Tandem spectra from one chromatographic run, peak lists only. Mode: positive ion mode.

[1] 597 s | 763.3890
'465.1948','160'
'447.1800','396'
'433.1634','141'
'405.1693','495'
'387.1580','418'
'369.1454','206'
'359.1628','300'
'345.1468','372'
'341.1515','180'
'327.1362','177'
'317.1528','210'
'307.1312','145'
'301.1573','181'
'299.1434','139'
'295.1312','207'
'293.1169','160'
'289.1588','196'
'265.1220','132'
'225.1267','178'
'153.0541','188'
'121.0645','228'
'95.0490','1000'

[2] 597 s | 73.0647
'73.0644','1000'
'52.8134','177'

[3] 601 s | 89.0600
'72.0443','1000'
'70.0648','351'
'61.0283','252'

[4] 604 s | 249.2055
'163.0983','131'
'161.0957','1000'
'159.1289','318'
'157.2041','126'
'157.1926','160'
'149.8156','97'
'148.0461','91'
'142.9353','69'
'138.1095','54'
'134.9891','66'
'122.9127','62'
'119.0373','87'
'118.0778','85'
'116.8409','72'
'115.9529','54'
'112.9754','66'
'59.0492','461'

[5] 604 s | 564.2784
'548.9610','136'
'396.7040','118'
'347.9828','105'
'313.0442','110'
'303.1723','89'
'264.8311','88'
'260.8128','91'
'229.0853','88'
'199.9848','89'
'177.8575','80'
'139.0393','122'
'119.9175','61'
'97.8863','48'
'95.0489','1000'
'81.0329','55'
'71.0374','46'

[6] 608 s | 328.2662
'304.2313','48'
'286.2195','148'
'229.9919','31'
'117.0730','158'
'109.1012','39'
'98.9841','371'
'95.0854','32'
'93.0366','56'
'81.0698','36'
'75.0260','1000'

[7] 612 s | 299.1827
'299.1820','1000'
'296.6730','29'
'296.1599','24'
'294.2382','71'
'294.2018','80'
'280.0518','131'
'271.1778','47'
'271.1498','41'
'266.8701','45'
'250.7288','28'
'246.8999','46'
'243.1799','43'
'237.7403','22'
'235.9874','28'
'234.2235','31'
'230.7849','28'
'229.0897','34'
'225.7628','31'
'217.7446','25'
'216.1902','23'
'213.1390','30'
'210.1527','28'

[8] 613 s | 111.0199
'88.0040','1000'
'78.9988','696'
'77.9987','501'
'72.9372','556'
'69.9613','331'
'69.0697','997'
'57.0110','337'

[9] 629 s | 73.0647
'73.0646','1000'
'60.0577','211'

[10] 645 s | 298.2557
'298.2555','1000'
'253.1937','139'
'151.0385','66'
'133.9890','42'
'133.0406','42'
'130.0683','43'
'124.0603','37'
'107.0488','519'
'83.0513','32'
'81.0698','49'

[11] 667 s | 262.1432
'262.1435','1000'
'258.1522','61'
'239.1445','31'
'224.2433','32'
'221.1176','35'
'217.0489','28'
'164.9236','29'
'161.0961','128'
'113.9634','41'
'104.1293','31'
'93.0365','53'
'75.0260','534'

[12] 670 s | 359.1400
'317.2459','94'
'286.2192','281'
'256.2081','123'
'163.0751','1000'
'144.1324','64'
'118.0318','85'
'105.0334','335'
'75.0259','492'

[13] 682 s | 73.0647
'73.0648','1000'

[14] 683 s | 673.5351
'328.2679','106'
'304.2278','104'
'286.2196','164'
'117.0728','303'
'93.0365','65'
'75.0260','1000'

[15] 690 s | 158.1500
'158.1538','1000'
'117.9594','21'
'102.0912','224'
'75.0258','96'
'57.0699','21'

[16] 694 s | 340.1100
'316.0143','828'
'305.3795','795'
'300.2608','758'
'281.0320','920'
'272.0977','1000'
'247.7199','682'
'243.9762','766'
'220.0000','621'

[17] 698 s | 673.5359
'664.2415','48'
'656.3344','34'
'656.0313','48'
'647.9717','45'
'640.0621','33'
'639.9505','32'
'624.5589','37'
'561.4576','35'
'551.3609','31'
'328.2667','34'
'304.2295','105'
'286.2184','226'
'117.0729','281'
'93.0364','43'
'75.0260','1000'

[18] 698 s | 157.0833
'157.0833','1000'
'115.9640','242'
'102.0911','548'
'75.0260','320'
'74.9374','50'
'69.0699','48'

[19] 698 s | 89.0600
'72.0808','379'
'72.0443','1000'
'70.0650','378'
'60.0808','205'

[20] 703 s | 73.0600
'69.1503','979'
'67.0650','1000'
'64.7330','947'
'56.8179','842'
'52.7329','954'

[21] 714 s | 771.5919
'679.3593','34'
'635.4097','37'
'511.5571','34'
'450.2670','32'
'361.2393','163'
'360.2374','1000'
'328.2667','138'
'286.2191','67'
'285.3151','32'
'149.0449','457'
'75.0260','38'

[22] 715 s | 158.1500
'158.1538','1000'
'117.9590','17'
'116.1070','15'
'102.0912','259'
'75.0260','140'
'57.0699','12'

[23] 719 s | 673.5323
'328.2658','92'
'304.2304','91'
'286.2192','179'
'117.0728','300'
'93.0366','68'
'75.0260','1000'

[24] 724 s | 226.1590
'226.1590','1000'
'186.2216','962'
'149.1310','54'
'143.9590','280'
'117.9794','69'
'115.9640','119'
'114.9558','343'
'99.9691','93'
'98.9612','66'
'71.0858','59'
'69.9537','44'

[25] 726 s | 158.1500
'158.1537','1000'
'102.0913','218'
'65.9377','13'
'65.8827','10'

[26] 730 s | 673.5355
'328.2651','76'
'304.2303','87'
'286.2192','207'
'117.0728','319'
'93.0366','75'
'75.0260','1000'

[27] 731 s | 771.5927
'367.3710','35'
'361.2397','64'
'360.2378','1000'
'328.2678','169'
'286.2184','57'
'187.8927','30'
'149.0447','470'
'75.0258','34'

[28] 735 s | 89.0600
'72.0805','275'
'72.0441','1000'
'70.0650','407'

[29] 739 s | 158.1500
'158.1537','1000'
'102.0912','305'
'70.9188','11'
'57.0700','16'

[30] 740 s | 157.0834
'157.0832','1000'
'115.9636','67'
'102.0912','432'
'75.0256','40'
'63.0236','36'

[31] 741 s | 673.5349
'328.2657','63'
'304.2304','82'
'286.2195','191'
'117.0729','295'
'93.0365','61'
'75.0260','1000'

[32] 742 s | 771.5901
'361.2386','127'
'360.2808','37'
'360.2368','1000'
'328.2659','110'
'286.2188','82'
'149.0449','440'
'75.0259','31'

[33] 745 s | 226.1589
'226.1594','658'
'186.2213','1000'
'143.9587','74'
'115.9643','73'
'114.9561','214'
'89.8930','47'
'57.0803','37'
'57.0700','68'

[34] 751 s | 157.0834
'157.0831','1000'
'118.9134','57'
'108.8953','58'
'102.0912','158'

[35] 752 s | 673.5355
'328.2654','87'
'304.2292','86'
'286.2193','185'
'117.0728','295'
'93.0365','71'
'75.0260','1000'

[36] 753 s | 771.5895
'710.6886','34'
'634.0717','33'
'537.4760','36'
'361.2416','127'
'360.2367','1000'
'328.2651','185'
'286.2213','38'
'149.0446','556'
'119.1018','31'
'75.0258','41'

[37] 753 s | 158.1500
'158.1536','1000'
'116.1067','15'
'114.0571','14'
'102.0911','217'

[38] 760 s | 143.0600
'143.0634','1000'
'130.9004','101'
'127.0177','134'
'88.8797','89'
'85.9210','86'
'75.0259','165'
'71.0691','86'
'70.0126','120'
'69.0446','358'
'67.9766','74'
'61.0075','155'
'56.9077','68'
'53.9254','60'
'52.9767','71'

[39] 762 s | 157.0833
'157.0834','1000'
'137.5273','47'
'118.1927','48'
'109.8269','41'
'102.0914','405'
'80.4169','45'
'75.2118','44'
'62.9994','35'
'52.7108','44'

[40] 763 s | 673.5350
'328.2660','81'
'304.2300','95'
'286.2193','163'
'117.0729','318'
'93.0365','67'
'75.0260','1000'

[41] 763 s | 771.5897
'361.2401','149'
'360.2375','1000'
'328.2658','139'
'286.2184','92'
'167.0556','35'
'149.0445','465'
'75.0258','35'

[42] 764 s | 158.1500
'158.1538','1000'
'103.0951','23'
'102.0912','289'
'75.0261','33'
'57.0699','29'

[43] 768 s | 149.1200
'121.0284','169'
'93.0851','79'
'73.0647','1000'
'59.0493','656'

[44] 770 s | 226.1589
'226.1589','476'
'186.2214','1000'
'149.9148','35'
'143.9589','191'
'139.9874','58'
'117.9793','63'
'115.9642','67'
'114.9563','168'
'105.9452','38'
'99.9692','90'
'98.9607','51'
'85.1013','39'
'67.8907','32'
'57.0699','50'

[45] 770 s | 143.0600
'143.0635','1000'
'129.0155','206'
'127.0182','202'
'126.9901','94'
'75.0260','140'
'69.0445','508'

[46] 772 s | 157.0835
'157.0833','1000'
'115.9641','59'
'102.0910','431'
'95.0955','39'
'73.0953','31'
'69.0698','35'

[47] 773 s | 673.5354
'328.2651','96'
'304.2295','103'
'286.2190','206'
'117.0728','319'
'93.0366','77'
'75.0260','1000'

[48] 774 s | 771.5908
'361.2392','134'
'360.2373','1000'
'328.2648','158'
'286.2187','74'
'167.0554','62'
'149.0445','517'

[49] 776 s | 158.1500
'158.1537','1000'
'154.1939','24'
'112.9358','20'
'102.0909','244'
'72.9012','18'

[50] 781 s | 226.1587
'226.1584','550'
'186.2213','1000'
'143.9588','225'
'117.9790','82'
'115.9641','65'
'114.9561','88'
'99.9686','64'
'62.0430','40'
'59.8930','40'

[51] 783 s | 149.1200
'131.0997','87'
'121.0281','434'
'120.8367','95'
'73.0645','1000'
'59.0491','591'

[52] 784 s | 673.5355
'328.2658','87'
'304.2294','82'
'286.2191','219'
'117.0728','335'
'93.0364','59'
'75.0259','1000'

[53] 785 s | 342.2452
'332.2056','54'
'327.9352','74'
'301.1398','442'
'293.6805','53'
'224.2254','50'
'117.0730','248'
'75.0260','1000'
'52.8938','41'

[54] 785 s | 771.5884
'361.2389','152'
'360.2375','1000'
'328.2664','116'
'286.2202','47'
'149.0445','521'

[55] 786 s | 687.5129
'671.2536','41'
'384.9132','45'
'328.2648','35'
'286.2192','128'
'276.8662','36'
'226.1797','38'
'125.0278','30'
'117.0729','228'
'93.0363','37'
'75.0260','1000'

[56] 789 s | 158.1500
'158.1536','1000'
'136.1691','16'
'102.0913','303'
'100.1066','15'
'91.9500','18'
'73.0414','13'
'51.0321','13'

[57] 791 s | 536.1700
'350.1666','51'
'344.9771','100'
'341.0159','67'
'299.0608','592'
'282.0526','66'
'281.0506','1000'
'225.0437','48'
'223.0643','45'
'221.0845','95'
'167.0560','89'
'149.0448','744'
'134.0127','45'
'108.0775','35'
'73.0466','202'

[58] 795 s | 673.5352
'328.2659','105'
'304.2296','95'
'286.2193','201'
'117.0729','310'
'93.0367','63'
'75.0260','1000'

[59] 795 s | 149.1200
'121.0279','278'
'73.0647','1000'
'63.0663','48'
'59.0493','585'
'54.9204','62'
'52.9569','46'

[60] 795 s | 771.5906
'361.2368','132'
'360.2369','1000'
'328.2654','145'
'286.2193','92'
'167.0553','60'
'149.0445','459'
'75.0259','60'

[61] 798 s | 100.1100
'100.1118','396'
'83.0853','407'
'60.0445','54'
'59.0605','1000'
'55.0543','219'

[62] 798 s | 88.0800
'72.0442','341'
'70.0649','1000'
'56.0494','157'

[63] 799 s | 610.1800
'400.9816','41'
'356.0695','71'
'355.0686','757'
'344.9782','55'
'341.7964','38'
'299.0612','270'
'285.0092','644'
'281.0509','500'
'268.9789','309'
'239.0950','163'
'221.0840','807'
'149.0447','340'
'91.0573','41'
'73.0468','1000'

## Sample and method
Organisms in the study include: Bacteria, Fungi
Acquired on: Q Exactive Plus
Study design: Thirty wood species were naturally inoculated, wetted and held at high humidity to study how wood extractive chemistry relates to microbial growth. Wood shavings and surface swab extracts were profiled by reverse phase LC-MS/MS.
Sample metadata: material: wood shavings extract; method: reverse phase LC-MS/MS, Q Exactive Plus; extract: 50% methanol soak
Data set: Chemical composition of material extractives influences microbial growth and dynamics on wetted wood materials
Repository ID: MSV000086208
